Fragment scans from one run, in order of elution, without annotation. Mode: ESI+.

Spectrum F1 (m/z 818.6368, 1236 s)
minor (below 20%): 184.1201 759.7463 759.0469
major (above 20% of base peak): 760.7161

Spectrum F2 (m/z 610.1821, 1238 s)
minor (below 20%): 281.0513 149.0450 299.0621 400.9854 239.0952 266.9994 415.0371 418.9962 147.0658 344.9773
major (above 20% of base peak): 355.0704 221.0847 285.0099

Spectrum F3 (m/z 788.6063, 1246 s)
minor (below 20%): 185.0298 186.0538
major (above 20% of base peak): 184.0460

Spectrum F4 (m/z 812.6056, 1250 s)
major (above 20% of base peak): 184.0610 185.0408

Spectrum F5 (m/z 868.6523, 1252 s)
minor (below 20%): 809.6132 808.7425
major (above 20% of base peak): 810.6247

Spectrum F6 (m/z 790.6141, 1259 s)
minor (below 20%): 187.0814 124.9999
major (above 20% of base peak): 184.0735 185.0770 186.0777

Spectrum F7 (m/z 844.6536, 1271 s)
minor (below 20%): 550.3598 661.6077 826.7581 502.3484 809.0717
major (above 20% of base peak): 785.5931 786.6183 184.0128

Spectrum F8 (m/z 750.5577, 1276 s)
minor (below 20%): 146.9819 186.0776 626.5213
major (above 20% of base peak): 184.0735 185.0770

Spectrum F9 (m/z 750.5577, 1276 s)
minor (below 20%): 185.0751 707.5399 364.3759 392.3670 732.7468 387.3668 609.7026 361.2603 663.4479 706.6073 627.5353 603.7435
major (above 20% of base peak): 626.5648 184.0426 625.5727 390.2855

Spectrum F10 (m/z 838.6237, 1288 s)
minor (below 20%): 185.0307 778.5918 779.5891 186.0607
major (above 20% of base peak): 184.0395

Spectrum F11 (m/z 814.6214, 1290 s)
minor (below 20%): 185.0563
major (above 20% of base peak): 184.0580

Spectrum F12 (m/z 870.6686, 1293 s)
minor (below 20%): 387.7627 783.0096 327.0478 252.1608 479.2809 466.6606 365.6888 478.9317 642.9416 173.1599 310.1705 246.0298 113.9005 406.0897
major (above 20% of base peak): 184.0735

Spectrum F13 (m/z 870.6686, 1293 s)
minor (below 20%): 811.7002 852.5813 490.4554
major (above 20% of base peak): 812.6364

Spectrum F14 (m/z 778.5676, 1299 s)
minor (below 20%): 385.2763 387.3136 759.6552 637.5869 748.4872
major (above 20% of base peak): 390.2756 393.2965 392.3115 760.6179 394.2837 389.3657 386.3085

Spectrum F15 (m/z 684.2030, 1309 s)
minor (below 20%): 285.0099 400.9855 281.0515 299.0621 239.0952 266.2848 266.9999 147.0657 475.0043 207.0326 223.0638 418.9966 167.0558
major (above 20% of base peak): 341.0183 359.0291 355.0706 221.0848 429.0893 149.0451 225.0434

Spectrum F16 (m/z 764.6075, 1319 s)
minor (below 20%): 186.0586
major (above 20% of base peak): 184.0329 185.0374

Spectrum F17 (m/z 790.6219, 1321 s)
minor (below 20%): 185.0677 790.6185 747.5551
major (above 20% of base peak): 184.0947

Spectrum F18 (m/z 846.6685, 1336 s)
minor (below 20%): 816.7242 184.0681 837.3885 829.0048 807.7266 663.6671 704.1848 815.7805 817.7079
major (above 20% of base peak): 788.7463 787.7231

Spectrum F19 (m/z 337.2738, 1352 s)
minor (below 20%): 135.1658 123.1058 161.1307 133.1777 137.0876 151.1561 147.0901 97.1199 189.1387 93.1009 107.0874 83.1105 301.2548 165.1333 111.1191 179.2171 119.1058 193.1410 105.0600 307.3352 207.2019 167.1555 221.1127 249.1639 203.1723 125.1641 277.1700 191.2079
major (above 20% of base peak): 263.2268 245.1870 319.2462 149.1388 109.1180 163.1930 121.1454 175.1483

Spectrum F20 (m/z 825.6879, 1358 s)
minor (below 20%): 807.8104 765.6934 796.4747 795.5840 185.0190
major (above 20% of base peak): 184.0539 766.6486

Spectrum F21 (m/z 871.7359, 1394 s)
minor (below 20%): 689.7495 811.8308 852.9775 853.9016 835.8278 633.6821 599.1694 615.5317 852.0164 748.7593 437.3802 854.8879 687.0527 434.1284 184.0197 708.5970
major (above 20% of base peak): 688.5321 813.6417 812.6619

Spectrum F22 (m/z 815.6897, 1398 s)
minor (below 20%): 186.0912
major (above 20% of base peak): 184.0858 185.0285 797.7844

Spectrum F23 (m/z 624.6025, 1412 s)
minor (below 20%): 607.5168 605.7543 297.2557 283.3055 568.4482 589.5128 269.2341 566.3844 564.4294 604.6921 531.6380 615.4065 565.3875 341.8599 580.4976 340.3160 548.5121 369.4058 582.3579 581.3737 367.2478 560.8598 408.3861 339.3891 512.4707 379.2497 547.1845 396.7958 351.2172 325.2488 181.2054 567.3589 536.3719 549.6314
major (above 20% of base peak): 624.5939 606.6078

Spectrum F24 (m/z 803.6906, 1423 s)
minor (below 20%): 785.8739 784.7708 186.0176
major (above 20% of base peak): 184.1028 185.0511

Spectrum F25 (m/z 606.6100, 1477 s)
minor (below 20%): 253.2722 252.2694 255.2515 587.5947 284.2949 254.2481 238.2441 95.0854 109.1011 97.1011 250.2535 224.2373 341.3617
major (above 20% of base peak): 265.2720 264.2686 266.2856 588.6063 237.2409 236.2374 283.2828 606.6178 282.2791 340.3577

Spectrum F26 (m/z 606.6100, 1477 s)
minor (below 20%): 266.2970 236.2632 237.2526 576.6539 575.6620 283.3071 341.3692 586.7665 284.2933 589.2799 340.3851 282.2883
major (above 20% of base peak): 588.6247 587.6790 265.2980 264.3005

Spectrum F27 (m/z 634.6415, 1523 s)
minor (below 20%): 266.3266 604.7086 603.7510 617.3636 283.3126 282.3382
major (above 20% of base peak): 616.7487 265.3279 615.8893

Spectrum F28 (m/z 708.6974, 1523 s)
minor (below 20%): 690.0654 648.3387 649.3415 411.4300 673.6275 672.6896 651.5211 465.3392 664.2011 523.5722 652.2428 423.2633 549.5524 607.4231 251.2065 594.3492 534.2847 337.2723 535.4477 577.5333 463.3545 620.4757 437.3189 327.1981 348.2580 480.4754 522.4744 697.7838 519.4510 311.2487
major (above 20% of base peak): 708.6913 650.6848 663.4562 690.7867 691.6079 632.6922

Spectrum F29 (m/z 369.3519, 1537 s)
minor (below 20%): 217.1694 179.1750 245.2231 313.3437 285.2560 281.1151 163.1789 299.3399 327.1677 201.1771 271.2213 109.0867 95.0769 121.1512 193.2311 165.1696 191.2212 261.2519 311.1792 295.1682 97.0671
major (above 20% of base peak): 243.2115 233.2079 161.1122 287.2727 257.2329 203.1610 147.1029 189.1869 135.1233 351.2201 149.1368 175.1519 215.1658 309.1393 247.2583

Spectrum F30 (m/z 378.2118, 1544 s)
major (above 20% of base peak): 335.8328 99.0441 97.0644 141.0903 109.1013 360.2608 342.0410 123.0804 115.0756 152.0698 113.8771 337.6817 148.8966 203.0482 130.9802

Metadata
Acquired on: LTQ Velos ETD
Method: LC-MS/MS lipidomics positive mode
Run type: pooled QC
Dataset: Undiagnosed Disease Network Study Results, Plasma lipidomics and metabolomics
